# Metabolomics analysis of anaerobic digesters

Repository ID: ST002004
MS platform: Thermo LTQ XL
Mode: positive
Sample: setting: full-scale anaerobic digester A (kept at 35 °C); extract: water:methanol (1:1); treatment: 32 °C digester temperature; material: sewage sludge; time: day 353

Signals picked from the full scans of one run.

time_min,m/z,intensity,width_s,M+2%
7.11,360.736,1.7e4,11,-
7.13,316.196,1.3e4,20,-
7.13,391.284,9.7e3,19,-
7.13,325.073,9.1e3,5,-
7.14,302.305,7.9e4,10,-
7.14,124.095,1.3e4,33,-
7.14,202.216,1.2e4,11,-
7.16,288.253,7.5e4,26,-
7.16,394.352,8.7e3,7,-
7.17,155.154,2.4e4,12,-
7.17,334.274,1.4e4,10,-
7.17,96.921,1.2e4,12,-
7.17,438.378,1.2e4,56,-
7.17,567.328,9.9e3,7,-
7.17,356.352,9.1e3,9,-
7.19,286.273,5.6e4,9,-
7.19,114.091,1.6e4,25,-
7.19,274.237,1.2e4,22,-
7.19,606.368,9.3e3,20,-
7.20,130.159,1.7e5,25,-
7.20,298.186,5.5e4,20,-
7.20,392.222,1.6e4,7,-
7.20,114.893,7.7e3,23,-
7.22,346.331,4.4e4,8,-
7.22,289.256,1.3e4,19,-
7.22,303.141,9.5e3,21,-
7.23,60.044,3.9e5,16,-
7.23,319.115,6.4e4,24,-
7.23,459.350,1.3e4,57,-
7.25,74.096,5.0e4,45,-
7.25,166.114,8.8e3,4,-
7.26,345.188,9.2e3,25,-
7.26,780.454,9.0e3,6,-
7.26,547.402,8.7e3,6,-
7.26,232.190,8.0e3,6,-
7.29,279.170,4.2e4,24,-
7.31,285.290,2.9e4,7,-
7.31,359.242,1.8e4,17,-
7.31,653.415,1.5e4,7,-
7.31,101.072,1.2e4,4,-
7.31,131.162,1.1e4,19,-
7.32,228.232,1.8e4,5,-
7.32,673.341,1.4e4,21,-
7.32,390.357,1.2e4,13,-
7.32,679.484,1.1e4,5,-
7.32,267.172,9.0e3,7,-
7.35,652.411,3.3e4,15,-
7.35,102.074,1.5e4,16,-
7.37,340.259,1.1e5,11,-
7.37,755.432,1.5e4,10,-
7.37,66.149,1.0e4,99,-
7.37,507.329,9.3e3,8,-
7.37,194.615,8.5e3,63,-
7.38,81.988,1.7e4,14,-
7.38,250.180,1.6e4,14,-
7.38,624.379,1.4e4,17,-
7.38,503.377,1.3e4,6,-
7.38,286.106,9.5e3,7,-
7.40,698.483,2.5e4,5,-
7.40,434.383,1.4e4,4,-
7.40,83.060,9.9e3,17,-
7.41,361.229,4.1e4,21,-
7.41,780.455,1.5e4,9,-
7.41,260.222,1.1e4,36,-
7.43,753.435,3.6e4,26,-
7.43,265.154,2.2e4,12,-
7.43,739.572,1.9e4,19,-
7.43,358.270,1.3e4,23,-
7.43,401.265,7.7e3,8,-
7.44,720.467,1.2e4,16,-
7.44,376.342,1.2e4,5,-
7.44,158.996,1.1e4,10,-
7.46,268.097,2.5e4,6,-
7.46,719.477,1.7e4,11,-
7.46,698.986,1.4e4,20,-
7.46,69.044,1.2e4,23,-
7.46,325.072,1.1e4,12,-
7.46,547.403,1.1e4,9,-
7.46,258.242,9.1e3,12,-
7.47,79.989,3.7e5,7,-
7.47,478.409,2.1e4,5,-
7.47,359.728,1.8e4,12,-
7.47,146.093,1.3e4,25,-
7.50,738.568,6.2e4,37,-
7.50,399.358,1.5e4,12,-
7.50,590.425,1.3e4,22,-
7.51,360.738,1.9e4,27,-
7.51,247.209,1.8e4,46,-
7.51,359.244,1.2e4,12,-
7.51,195.122,7.7e3,7,-
7.53,165.109,6.2e4,12,-
7.53,146.980,1.6e4,42,-
7.53,754.438,1.5e4,15,-
7.53,435.250,1.3e4,23,-
7.53,197.164,1.3e4,31,-
7.53,361.731,1.2e4,9,-
7.53,262.201,1.2e4,34,-
7.53,56.049,8.3e3,16,-
7.53,164.117,8.0e3,6,-
7.54,60.044,3.8e5,8,-
7.54,737.565,1.4e5,41,-
7.54,274.237,1.6e4,22,-
7.54,281.116,9.6e3,8,-
7.56,155.154,2.3e4,19,-
7.56,696.437,1.9e4,16,-
7.56,717.367,1.2e4,12,-
7.56,523.438,8.0e3,4,-
7.57,79.989,4.0e5,10,-
7.57,289.097,4.0e4,10,-
7.57,111.091,9.8e3,13,-
7.59,378.321,1.3e4,13,-
7.59,463.302,8.8e3,10,-
7.60,81.044,1.0e4,40,-
7.62,380.254,1.8e4,6,-
7.63,178.133,1.5e4,8,-
7.63,681.520,1.2e4,8,-
7.65,122.096,1.6e4,8,-
7.65,326.067,1.0e4,18,-
7.65,286.121,9.2e3,17,-
7.66,192.141,2.2e4,18,-
7.66,114.091,1.5e4,36,-
7.68,79.989,4.0e5,8,-
7.68,64.015,1.9e5,34,-
7.68,161.107,1.0e5,7,-
7.68,144.080,5.0e4,7,-
7.68,370.179,2.6e4,9,-
7.68,566.461,1.9e4,4,-
7.68,286.108,1.8e4,10,-
7.68,109.076,9.1e3,6,-
7.68,97.076,9.0e3,19,-
7.68,178.125,8.7e3,26,-
7.69,482.404,1.2e4,17,-
7.71,201.026,8.8e3,6,-
7.72,246.206,1.2e5,38,-
7.72,379.249,2.3e4,11,-
7.72,251.070,9.4e3,8,-
7.72,265.154,8.5e3,22,-
7.74,165.109,1.0e5,13,-
7.74,344.254,2.2e4,16,-
7.74,285.290,1.8e4,7,-
7.74,740.464,1.7e4,7,-
7.74,325.072,1.3e4,19,-
7.74,479.279,1.1e4,7,-
7.74,370.735,9.7e3,7,-
7.74,247.144,8.7e3,13,-
7.74,260.222,7.9e3,19,-
7.74,67.029,7.7e3,8,-
7.75,164.115,1.3e4,13,-
7.75,610.488,1.1e4,7,-
7.77,316.739,1.1e4,6,-
7.78,384.358,3.0e4,6,-
7.78,389.713,1.9e4,13,-
7.78,196.952,1.2e4,4,-
7.78,232.190,1.1e4,13,-
7.78,146.094,1.0e4,18,-
7.78,207.159,8.4e3,16,-
7.80,192.141,2.0e4,7,-
7.80,382.029,9.4e3,9,-
7.81,79.989,4.1e5,7,-
7.81,398.002,1.4e4,8,-
7.81,124.086,1.2e4,65,-
7.81,114.091,1.1e4,16,-
7.81,712.434,9.2e3,5,-
7.83,60.044,4.0e5,9,-
7.83,165.115,8.2e3,10,-
7.86,160.108,7.8e3,6,-
7.87,171.149,5.6e4,246,-
7.87,346.739,2.4e4,8,-
7.87,356.352,1.3e4,10,-
7.89,287.117,9.2e4,61,-
7.89,338.752,1.8e4,8,-
7.89,166.113,1.1e4,49,-
7.89,654.514,8.0e3,5,-
7.93,401.261,3.3e4,14,-
7.93,178.122,2.4e4,14,-
7.95,192.141,3.0e4,11,-
7.95,358.287,2.8e4,6,-
7.95,358.789,2.1e4,5,-
7.95,400.254,8.3e3,12,-
7.96,60.044,3.8e5,19,-
7.96,64.015,1.8e5,12,-
7.96,368.752,3.9e4,10,-
7.96,180.138,2.2e4,5,-
7.96,360.765,1.4e4,8,-
7.96,59.062,1.3e4,10,-
7.96,124.088,8.6e3,8,-
7.98,411.726,2.6e4,12,-
7.98,120.966,1.9e4,5,-
7.98,394.316,9.8e3,4,-
7.98,372.347,8.8e3,13,-
7.98,111.091,8.4e3,26,-
7.99,325.072,1.2e4,38,-
8.01,79.989,4.1e5,13,-
8.01,117.113,3.0e4,13,-
8.02,267.134,9.4e3,6,-
8.04,245.186,1.9e5,16,-
8.04,390.765,4.6e4,8,-
8.04,263.142,1.8e4,22,-
8.04,426.794,1.2e4,6,-
8.05,109.076,3.0e4,12,-
